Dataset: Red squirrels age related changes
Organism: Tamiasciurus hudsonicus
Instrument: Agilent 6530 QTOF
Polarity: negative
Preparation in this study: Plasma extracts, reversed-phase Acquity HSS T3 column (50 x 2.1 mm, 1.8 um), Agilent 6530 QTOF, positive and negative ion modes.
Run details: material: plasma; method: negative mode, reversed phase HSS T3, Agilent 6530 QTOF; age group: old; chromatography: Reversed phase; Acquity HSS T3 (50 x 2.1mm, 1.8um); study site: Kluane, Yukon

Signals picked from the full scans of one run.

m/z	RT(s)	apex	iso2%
146.938	982	1.5e3	-
242.948	983	1.6e3	-
571.216	983	3.1e3	-
134.865	983	1.6e3	-
775.679	984	3.6e3	-
351.217	985	2.3e3	-
509.258	985	3.3e3	-
401.217	987	2.4e3	-
242.944	988	1.7e3	-
337.237	989	2.3e3	21
493.245	990	3.7e3	-
523.217	991	1.0e4	8
513.189	991	3.7e3	42
911.463	991	3.5e3	17
535.255	991	2.0e3	-
555.158	991	1.6e3	28
591.205	991	2.0e3	-
555.152	991	1.6e3	28
187.133	992	7.2e3	-
331.189	992	1.6e3	-
415.199	993	2.3e3	-
358.156	993	1.8e3	-
349.201	994	2.2e3	-
333.206	994	1.5e3	-
651.339	995	2.2e3	-
331.180	995	1.6e3	-
343.159	995	1.5e3	-
530.279	996	5.7e3	10
514.285	996	4.6e3	-
531.281	996	1.6e3	-
427.197	997	3.2e3	20
271.835	997	1.5e3	-
335.223	1000	5.6e3	-
413.216	1000	1.7e3	-
242.946	1001	1.9e3	-
511.257	1001	5.8e3	-
369.227	1002	1.6e3	-
102.956	1002	2.2e3	-
299.186	1003	7.2e3	-
646.319	1003	1.4e3	-
347.187	1003	1.7e3	-
229.144	1004	7.5e3	-
211.133	1004	2.5e3	-
267.114	1005	1.9e3	-
134.864	1005	1.9e3	-
399.232	1007	2.8e3	-
345.228	1009	2.1e3	-
358.157	1010	1.4e3	-
547.219	1011	6.7e3	-
365.196	1011	1.4e3	-
221.844	1012	1.5e3	-
509.273	1012	4.3e3	-
255.160	1013	3.3e3	-
247.134	1013	2.1e3	-
134.891	1013	1.6e3	-
257.176	1013	2.7e3	-
401.199	1013	2.0e3	-
507.227	1013	1.6e3	-
510.277	1014	1.7e3	-
493.244	1014	2.0e3	-
653.355	1016	2.6e3	28
347.187	1016	1.7e3	-
510.269	1016	1.9e3	-
514.283	1016	1.6e3	-
365.209	1017	4.4e3	40
387.193	1017	1.8e3	42
327.215	1017	1.7e3	-
242.946	1017	1.5e3	-
397.220	1018	3.5e3	-
411.165	1020	7.5e3	-
401.138	1020	2.9e3	41
379.154	1021	2.6e3	-
687.357	1021	2.0e3	-
511.261	1022	3.0e3	18
319.177	1022	1.9e3	-
397.163	1023	1.8e3	-
530.279	1023	4.3e3	-
335.222	1024	4.6e3	-
637.358	1024	3.5e3	-
327.217	1025	3.2e3	-
391.230	1026	1.6e3	-
405.213	1026	2.4e3	-
498.289	1026	2.3e3	-
413.218	1027	4.0e3	-
185.118	1027	5.5e3	-
239.129	1027	4.5e3	-
285.207	1027	4.1e3	-
493.244	1029	1.7e3	-
201.149	1029	3.5e3	-
331.239	1032	2.3e3	-
561.234	1033	1.4e3	-
311.184	1033	1.4e3	-
367.209	1033	1.4e3	-
509.273	1034	6.8e3	-
215.165	1034	4.6e3	-
323.184	1034	3.4e3	-
496.271	1034	1.7e3	-
269.840	1035	1.4e3	-
189.095	1036	1.8e3	-
514.283	1036	5.1e3	11
351.217	1036	1.7e3	-
587.193	1036	1.6e3	-
512.268	1037	4.8e3	-
319.176	1038	7.5e3	-
331.191	1038	4.0e3	-
651.339	1038	1.9e3	-
327.216	1039	2.3e3	-
511.264	1039	1.6e3	-
477.248	1040	1.4e3	-
213.149	1040	3.0e3	-
255.081	1041	1.6e3	-
347.188	1042	2.2e3	-
221.946	1042	2.9e3	-
221.843	1044	1.4e3	-
365.208	1044	1.9e3	-
618.307	1045	1.5e3	-
676.337	1046	1.8e3	-
690.317	1046	8.1e3	-
298.185	1046	1.6e3	-
359.173	1047	2.9e3	-
691.320	1048	3.2e3	-
309.171	1048	9.5e3	-
345.157	1049	2.3e3	-
255.121	1050	4.5e3	-
413.216	1050	2.1e3	-
245.091	1050	2.0e3	-
349.202	1051	2.7e3	-
523.254	1051	1.7e3	23
391.230	1052	1.9e3	-
333.207	1054	6.7e3	-
329.155	1054	1.4e3	-
361.165	1055	1.8e3	-
388.270	1057	2.3e3	-
345.176	1058	1.7e3	-
355.210	1058	3.1e3	-
164.927	1058	2.2e3	-
323.200	1059	2.2e3	36
207.931	1059	1.5e3	-
432.244	1059	1.4e3	-
264.983	1059	2.8e3	-
432.239	1059	1.5e3	-
266.981	1060	1.6e3	-
469.227	1060	3.0e3	-
415.214	1060	1.5e3	-
205.839	1061	5.4e3	-
541.336	1061	2.0e3	-
463.233	1062	1.5e3	-
207.836	1062	4.7e3	-
525.275	1063	2.2e3	-
269.839	1063	2.1e3	-
233.862	1064	1.6e3	-
190.928	1066	2.0e3	-
309.172	1067	3.3e3	-
563.249	1067	3.2e3	-
248.960	1067	1.4e3	-
249.149	1068	4.9e3	-
331.192	1068	4.3e3	-
491.230	1068	1.6e3	-
409.187	1069	2.9e3	-
351.218	1070	6.8e3	5
293.175	1070	6.2e3	-
242.946	1070	1.8e3	-
514.284	1071	3.6e3	13
265.145	1071	1.5e3	-
209.834	1071	1.8e3	-
333.207	1072	5.3e3	-
491.301	1072	4.5e3	-
325.202	1072	1.4e3	-
495.261	1075	7.3e3	-
329.233	1075	6.0e3	-
355.212	1076	2.1e3	-
249.149	1077	3.0e3	-
287.612	1078	1.4e3	-
403.250	1078	2.4e3	-
247.132	1078	1.7e3	-
498.292	1078	1.4e3	-
323.222	1079	6.2e3	-
349.202	1079	4.7e3	-
342.211	1079	2.3e3	-
395.207	1080	1.9e3	-
403.301	1080	1.8e3	-
627.375	1080	2.7e3	-
531.310	1082	3.7e3	43
350.105	1084	1.7e3	-
341.195	1085	1.6e3	-
525.343	1086	2.0e3	-
327.217	1087	4.1e3	-
215.164	1087	1.7e3	-
564.338	1087	2.5e3	-
265.142	1088	2.3e3	-
496.274	1088	2.9e3	-
655.298	1089	3.5e3	19
259.191	1089	2.5e3	-
242.947	1089	1.7e3	-
653.349	1090	2.0e3	-
257.176	1090	1.6e3	-
653.355	1090	1.5e3	-
329.233	1091	6.9e3	-
119.907	1091	1.5e3	-
313.238	1092	3.1e3	-
